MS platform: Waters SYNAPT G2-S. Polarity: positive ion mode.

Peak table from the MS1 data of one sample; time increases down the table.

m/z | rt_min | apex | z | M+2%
139.075 | 2.32 | 2.1e3 | - | -
328.212 | 2.32 | 1.8e3 | - | -
463.083 | 2.32 | 6.7e2 | - | -
346.169 | 2.32 | 6.5e2 | - | -
123.044 | 2.34 | 6.9e3 | - | -
471.067 | 2.34 | 6.0e3 | - | -
163.039 | 2.34 | 5.6e3 | - | -
450.139 | 2.34 | 4.7e3 | - | -
293.149 | 2.34 | 2.4e3 | - | -
188.107 | 2.34 | 1.6e3 | - | -
251.127 | 2.34 | 1.0e3 | - | -
275.138 | 2.34 | 7.7e2 | - | -
975.202 | 2.34 | 6.7e2 | - | -
210.116 | 2.34 | 4.9e2 | - | -
162.091 | 2.36 | 2.4e3 | - | -
211.170 | 2.36 | 7.7e2 | - | -
219.101 | 2.36 | 7.4e2 | - | -
209.080 | 2.36 | 4.3e2 | - | -
245.153 | 2.36 | 4.2e2 | - | -
238.108 | 2.36 | 4.0e2 | - | -
147.117 | 2.37 | 1.2e3 | - | -
259.144 | 2.37 | 8.7e2 | - | -
211.131 | 2.37 | 7.2e2 | - | -
162.056 | 2.37 | 6.4e2 | - | -
337.174 | 2.37 | 6.3e2 | - | -
164.070 | 2.37 | 5.5e2 | - | -
159.081 | 2.37 | 4.3e2 | - | -
117.071 | 2.37 | 3.8e2 | - | -
326.197 | 2.39 | 5.4e3 | - | -
180.138 | 2.39 | 4.9e3 | - | -
266.137 | 2.39 | 4.3e3 | - | -
151.112 | 2.39 | 3.0e3 | - | -
170.081 | 2.39 | 2.2e3 | - | -
123.117 | 2.39 | 2.0e3 | - | -
242.175 | 2.39 | 1.9e3 | - | -
225.124 | 2.39 | 1.7e3 | - | -
275.100 | 2.39 | 1.2e3 | - | -
427.194 | 2.39 | 9.6e2 | - | -
177.054 | 2.39 | 9.2e2 | - | -
285.076 | 2.39 | 7.1e2 | - | -
359.165 | 2.39 | 7.0e2 | - | -
265.106 | 2.39 | 5.3e2 | - | -
236.129 | 2.39 | 4.3e2 | - | -
109.101 | 2.41 | 5.2e3 | - | -
248.126 | 2.41 | 5.0e3 | - | -
207.066 | 2.41 | 3.6e3 | - | -
208.095 | 2.41 | 3.4e3 | - | -
186.113 | 2.41 | 2.7e3 | - | -
425.177 | 2.41 | 2.5e3 | - | -
132.081 | 2.41 | 2.2e3 | - | -
233.154 | 2.41 | 1.5e3 | - | -
223.133 | 2.41 | 1.3e3 | - | -
177.128 | 2.41 | 1.1e3 | - | -
343.136 | 2.41 | 8.5e2 | - | -
147.044 | 2.41 | 7.6e2 | - | -
423.163 | 2.41 | 5.8e2 | - | -
297.168 | 2.41 | 5.6e2 | - | -
281.150 | 2.41 | 4.2e2 | - | -
175.148 | 2.43 | 3.1e3 | - | -
135.044 | 2.43 | 1.9e3 | - | -
309.180 | 2.43 | 6.6e2 | - | -
193.159 | 2.43 | 5.4e2 | - | -
433.112 | 2.45 | 7.3e3 | - | -
224.128 | 2.45 | 6.1e3 | - | -
149.096 | 2.45 | 5.9e3 | - | -
182.129 | 2.45 | 5.6e3 | - | -
469.074 | 2.45 | 4.9e3 | - | -
264.121 | 2.45 | 3.5e3 | - | -
329.153 | 2.45 | 2.1e3 | - | -
215.070 | 2.45 | 1.4e3 | - | -
178.123 | 2.45 | 1.2e3 | - | -
206.119 | 2.45 | 6.0e2 | - | -
197.060 | 2.45 | 5.0e2 | - | -
129.070 | 2.45 | 3.4e2 | - | -
426.176 | 2.47 | 5.4e3 | - | -
127.112 | 2.47 | 1.8e3 | - | -
120.081 | 2.47 | 1.2e3 | - | -
304.122 | 2.47 | 1.1e3 | - | -
371.165 | 2.47 | 8.4e2 | - | -
293.137 | 2.47 | 5.9e2 | - | -
369.151 | 2.49 | 2.5e3 | - | -
408.162 | 2.49 | 1.4e3 | - | -
148.039 | 2.49 | 1.4e3 | - | -
241.105 | 2.49 | 1.0e3 | - | -
217.122 | 2.49 | 7.2e2 | - | -
238.144 | 2.49 | 4.4e2 | - | -
178.087 | 2.51 | 3.3e3 | 1 | -
181.086 | 2.51 | 3.0e3 | - | -
150.092 | 2.51 | 3.0e3 | 1 | -
223.096 | 2.51 | 2.4e3 | - | -
401.180 | 2.51 | 1.1e3 | - | -
246.073 | 2.51 | 8.4e2 | - | -
224.092 | 2.51 | 8.0e2 | - | -
287.055 | 2.51 | 6.8e2 | - | -
148.076 | 2.51 | 5.7e2 | - | -
179.070 | 2.51 | 5.7e2 | - | -
323.196 | 2.51 | 4.2e2 | - | -
285.076 | 2.52 | 2.9e3 | - | -
196.096 | 2.52 | 2.8e3 | - | -
191.126 | 2.52 | 1.4e3 | - | -
